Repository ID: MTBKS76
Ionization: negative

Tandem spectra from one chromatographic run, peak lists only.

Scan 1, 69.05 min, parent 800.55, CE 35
1. 730.48 = 0.031
2. 740.28 = 1.000
3. 741.35 = 0.094
4. 752.52 = 0.030
5. 753.29 = 0.020

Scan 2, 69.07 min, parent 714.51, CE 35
1. 255.21 = 0.287
2. 256.27 = 0.044
3. 279.17 = 1.000
4. 280.21 = 0.148
5. 452.21 = 0.197
6. 453.23 = 0.044
7. 458.18 = 0.024
8. 459.17 = 0.058
9. 460.27 = 0.020
10. 532.43 = 0.059
11. 533.37 = 0.050
12. 550.52 = 0.032

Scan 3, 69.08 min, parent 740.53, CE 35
1. 277.21 = 0.109
2. 278.51 = 0.055
3. 279.15 = 0.686
4. 280.29 = 0.111
5. 281.19 = 1.000
6. 282.28 = 0.162
7. 283.21 = 0.036
8. 458.27 = 0.020
9. 476.16 = 0.136
10. 477.29 = 0.033
11. 478.24 = 0.096
12. 479.18 = 0.031
13. 480.12 = 0.031
14. 504.14 = 0.025
15. 670.58 = 0.042
16. 671.72 = 0.046
17. 694.36 = 0.031
18. 697.42 = 0.066

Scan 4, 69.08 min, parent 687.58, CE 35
1. 641.50 = 1.000
2. 642.50 = 0.073

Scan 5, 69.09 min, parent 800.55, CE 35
1. 730.59 = 0.034
2. 740.33 = 1.000
3. 741.39 = 0.220

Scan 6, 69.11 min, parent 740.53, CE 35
1. 277.18 = 0.060
2. 279.20 = 0.671
3. 280.20 = 0.108
4. 281.20 = 1.000
5. 282.25 = 0.143
6. 476.18 = 0.106
7. 477.23 = 0.042
8. 478.24 = 0.107
9. 479.44 = 0.023
10. 480.21 = 0.020
11. 504.05 = 0.028
12. 602.74 = 0.028
13. 670.59 = 0.046
14. 697.63 = 0.063

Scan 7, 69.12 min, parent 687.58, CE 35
1. 641.48 = 1.000
2. 642.50 = 0.043

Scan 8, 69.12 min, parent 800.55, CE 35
1. 664.29 = 0.021
2. 714.35 = 0.026
3. 730.35 = 0.040
4. 740.29 = 1.000
5. 741.31 = 0.165
6. 752.34 = 0.024

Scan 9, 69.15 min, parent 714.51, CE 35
1. 255.28 = 0.273
2. 256.27 = 0.034
3. 279.18 = 1.000
4. 280.30 = 0.147
5. 452.22 = 0.147
6. 453.20 = 0.030
7. 459.17 = 0.062
8. 532.39 = 0.056
9. 533.34 = 0.031
10. 550.25 = 0.031
11. 551.34 = 0.022

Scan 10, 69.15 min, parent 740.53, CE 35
1. 277.20 = 0.133
2. 279.15 = 0.938
3. 280.29 = 0.166
4. 281.22 = 1.000
5. 282.19 = 0.162
6. 476.19 = 0.146
7. 477.65 = 0.022
8. 478.28 = 0.099
9. 504.27 = 0.030
10. 670.78 = 0.029
11. 673.09 = 0.023
12. 697.45 = 0.080

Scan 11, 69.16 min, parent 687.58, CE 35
1. 640.40 = 0.022
2. 641.52 = 1.000
3. 642.50 = 0.047

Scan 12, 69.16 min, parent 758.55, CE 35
1. 281.22 = 0.087
2. 295.26 = 0.189
3. 296.27 = 0.036
4. 426.24 = 0.025
5. 427.44 = 0.122
6. 428.32 = 0.050
7. 478.22 = 0.020
8. 689.64 = 0.024
9. 710.44 = 0.030
10. 711.79 = 0.100
11. 712.41 = 1.000
12. 713.37 = 0.131
